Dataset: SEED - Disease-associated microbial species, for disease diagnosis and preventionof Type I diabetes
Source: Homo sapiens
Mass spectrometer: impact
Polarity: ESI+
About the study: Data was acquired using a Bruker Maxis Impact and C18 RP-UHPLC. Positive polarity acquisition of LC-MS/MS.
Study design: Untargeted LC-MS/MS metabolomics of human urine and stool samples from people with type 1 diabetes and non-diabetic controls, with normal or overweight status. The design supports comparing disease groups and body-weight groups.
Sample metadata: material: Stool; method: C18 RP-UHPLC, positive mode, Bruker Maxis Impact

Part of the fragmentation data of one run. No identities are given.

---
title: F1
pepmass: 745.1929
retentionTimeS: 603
ms2:
  - mz: 745.192
    intensity: 100
  - mz: 438.296
    intensity: 6
  - mz: 467.314
    intensity: 5
  - mz: 496.339
    intensity: 4
  - mz: 743.527
    intensity: 4
  - mz: 380.256
    intensity: 4
  - mz: 409.271
    intensity: 4
  - mz: 554.380
    intensity: 4
  - mz: 621.430
    intensity: 4
  - mz: 737.517
    intensity: 4
  - mz: 447.301
    intensity: 3
  - mz: 117.091
    intensity: 3
  - mz: 505.340
    intensity: 3
  - mz: 679.471
    intensity: 3
  - mz: 389.258
    intensity: 3
  - mz: 409.775
    intensity: 3
  - mz: 186.128
    intensity: 3
  - mz: 467.817
    intensity: 3
  - mz: 496.843
    intensity: 3
  - mz: 262.259
    intensity: 3
  - mz: 438.799
    intensity: 3
  - mz: 525.359
    intensity: 2

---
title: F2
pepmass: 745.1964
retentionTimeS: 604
ms2:
  - mz: 745.193
    intensity: 100
  - mz: 438.294
    intensity: 7
  - mz: 409.274
    intensity: 6
  - mz: 467.320
    intensity: 5
  - mz: 679.473
    intensity: 4
  - mz: 447.301
    intensity: 4
  - mz: 737.514
    intensity: 4
  - mz: 262.257
    intensity: 4
  - mz: 496.338
    intensity: 4
  - mz: 525.363
    intensity: 4
  - mz: 467.816
    intensity: 3
  - mz: 496.838
    intensity: 3
  - mz: 505.341
    intensity: 3
  - mz: 743.537
    intensity: 3
  - mz: 725.514
    intensity: 3
  - mz: 438.799
    intensity: 3
  - mz: 186.128
    intensity: 3
  - mz: 175.135
    intensity: 2
  - mz: 563.390
    intensity: 2
  - mz: 380.252
    intensity: 2
  - mz: 351.230
    intensity: 2
  - mz: 554.384
    intensity: 2

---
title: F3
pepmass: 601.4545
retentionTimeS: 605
ms2:
  - mz: 317.178
    intensity: 100
  - mz: 601.454
    intensity: 38
  - mz: 318.181
    intensity: 21
  - mz: 599.437
    intensity: 7
  - mz: 315.162
    intensity: 5
  - mz: 226.955
    intensity: 4
  - mz: 319.193
    intensity: 3
  - mz: 411.372
    intensity: 3
  - mz: 365.146
    intensity: 2
  - mz: 158.967
    intensity: 2
  - mz: 337.111
    intensity: 2
  - mz: 316.160
    intensity: 2
  - mz: 90.979
    intensity: 1
  - mz: 598.417
    intensity: 1
  - mz: 135.006
    intensity: 1
  - mz: 598.476
    intensity: 1

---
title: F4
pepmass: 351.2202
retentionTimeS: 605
ms2:
  - mz: 351.220
    intensity: 100
  - mz: 349.194
    intensity: 18
  - mz: 333.212
    intensity: 7
  - mz: 80.948
    intensity: 4

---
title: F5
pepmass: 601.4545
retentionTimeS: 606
ms2:
  - mz: 317.178
    intensity: 100
  - mz: 601.454
    intensity: 33
  - mz: 318.181
    intensity: 20
  - mz: 411.370
    intensity: 19
  - mz: 412.373
    intensity: 5
  - mz: 319.188
    intensity: 4
  - mz: 599.437
    intensity: 3
  - mz: 315.160
    intensity: 2
  - mz: 226.953
    intensity: 2
  - mz: 411.324
    intensity: 2
  - mz: 599.491
    intensity: 2
  - mz: 413.379
    intensity: 1
  - mz: 365.136
    intensity: 1
  - mz: 158.965
    intensity: 1

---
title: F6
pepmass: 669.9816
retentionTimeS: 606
ms2:
  - mz: 669.980
    intensity: 100
  - mz: 666.476
    intensity: 4
  - mz: 173.155
    intensity: 3
  - mz: 668.477
    intensity: 3
  - mz: 317.176
    intensity: 2
  - mz: 135.007
    intensity: 2
  - mz: 667.563
    intensity: 2
  - mz: 667.475
    intensity: 2
  - mz: 226.959
    intensity: 1
  - mz: 666.725
    intensity: 1
  - mz: 265.968
    intensity: 1
  - mz: 417.343
    intensity: 1
  - mz: 115.114
    intensity: 1
  - mz: 666.798
    intensity: 1
  - mz: 415.326
    intensity: 1
  - mz: 337.111
    intensity: 1
  - mz: 233.177
    intensity: 1
  - mz: 371.251
    intensity: 1
  - mz: 389.240
    intensity: 1
  - mz: 666.640
    intensity: 1
  - mz: 667.975
    intensity: 1
  - mz: 158.967
    intensity: 1

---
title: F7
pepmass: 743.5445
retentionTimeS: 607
ms2:
  - mz: 438.295
    intensity: 100
  - mz: 496.340
    intensity: 80
  - mz: 409.274
    intensity: 76
  - mz: 467.319
    intensity: 69
  - mz: 737.516
    intensity: 68
  - mz: 679.474
    intensity: 67
  - mz: 621.431
    intensity: 62
  - mz: 447.300
    intensity: 58
  - mz: 175.135
    intensity: 54
  - mz: 505.342
    intensity: 53
  - mz: 496.838
    intensity: 51
  - mz: 438.796
    intensity: 50
  - mz: 380.252
    intensity: 50
  - mz: 741.537
    intensity: 50
  - mz: 525.861
    intensity: 47
  - mz: 389.255
    intensity: 45
  - mz: 186.125
    intensity: 43
  - mz: 409.775
    intensity: 41
  - mz: 525.362
    intensity: 40
  - mz: 563.385
    intensity: 38
  - mz: 554.385
    intensity: 37
  - mz: 743.535
    intensity: 35

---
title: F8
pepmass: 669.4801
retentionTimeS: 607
ms2:
  - mz: 669.478
    intensity: 100
  - mz: 666.537
    intensity: 2
  - mz: 226.956
    intensity: 2
  - mz: 666.465
    intensity: 1
  - mz: 173.156
    intensity: 1
  - mz: 667.567
    intensity: 1
  - mz: 665.966
    intensity: 1
  - mz: 666.504
    intensity: 1
  - mz: 667.460
    intensity: 1
  - mz: 666.230
    intensity: 1
  - mz: 115.112
    intensity: 1
  - mz: 231.199
    intensity: 1
  - mz: 621.407
    intensity: 1
  - mz: 667.223
    intensity: 1
  - mz: 317.177
    intensity: 1
  - mz: 216.925
    intensity: 1
  - mz: 667.781
    intensity: 1
  - mz: 667.382
    intensity: 1

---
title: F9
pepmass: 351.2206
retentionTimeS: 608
ms2:
  - mz: 351.218
    intensity: 100
  - mz: 349.202
    intensity: 31
  - mz: 333.211
    intensity: 8
  - mz: 90.977
    intensity: 8
  - mz: 80.947
    intensity: 6

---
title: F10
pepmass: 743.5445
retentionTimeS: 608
ms2:
  - mz: 467.320
    intensity: 100
  - mz: 447.300
    intensity: 86
  - mz: 496.338
    intensity: 84
  - mz: 409.273
    intensity: 83
  - mz: 679.472
    intensity: 80
  - mz: 438.296
    intensity: 78
  - mz: 737.517
    intensity: 72
  - mz: 117.092
    intensity: 69
  - mz: 525.362
    intensity: 65
  - mz: 389.257
    intensity: 62
  - mz: 505.342
    intensity: 56
  - mz: 467.818
    intensity: 55
  - mz: 380.253
    intensity: 54
  - mz: 175.135
    intensity: 54
  - mz: 157.125
    intensity: 52
  - mz: 186.126
    intensity: 49
  - mz: 741.533
    intensity: 48
  - mz: 563.388
    intensity: 47
  - mz: 621.426
    intensity: 46
  - mz: 743.541
    intensity: 43
  - mz: 583.408
    intensity: 42
  - mz: 554.382
    intensity: 40

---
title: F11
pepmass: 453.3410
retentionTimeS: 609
ms2:
  - mz: 187.039
    intensity: 100
  - mz: 188.044
    intensity: 13
  - mz: 451.411
    intensity: 9
  - mz: 451.279
    intensity: 8
  - mz: 184.891
    intensity: 5

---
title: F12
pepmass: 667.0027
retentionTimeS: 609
ms2:
  - mz: 663.492
    intensity: 100
  - mz: 664.497
    intensity: 70
  - mz: 309.284
    intensity: 38
  - mz: 173.156
    intensity: 28
  - mz: 311.301
    intensity: 26
  - mz: 664.637
    intensity: 24
  - mz: 665.479
    intensity: 19
  - mz: 226.953
    intensity: 12
  - mz: 663.601
    intensity: 11
  - mz: 312.300
    intensity: 10
  - mz: 576.472
    intensity: 10
  - mz: 158.966
    intensity: 8
  - mz: 185.138
    intensity: 8
  - mz: 310.289
    intensity: 7
  - mz: 115.113
    intensity: 6
  - mz: 577.462
    intensity: 5
  - mz: 117.090
    intensity: 5
  - mz: 216.927
    intensity: 5
  - mz: 665.396
    intensity: 5
  - mz: 317.181
    intensity: 5
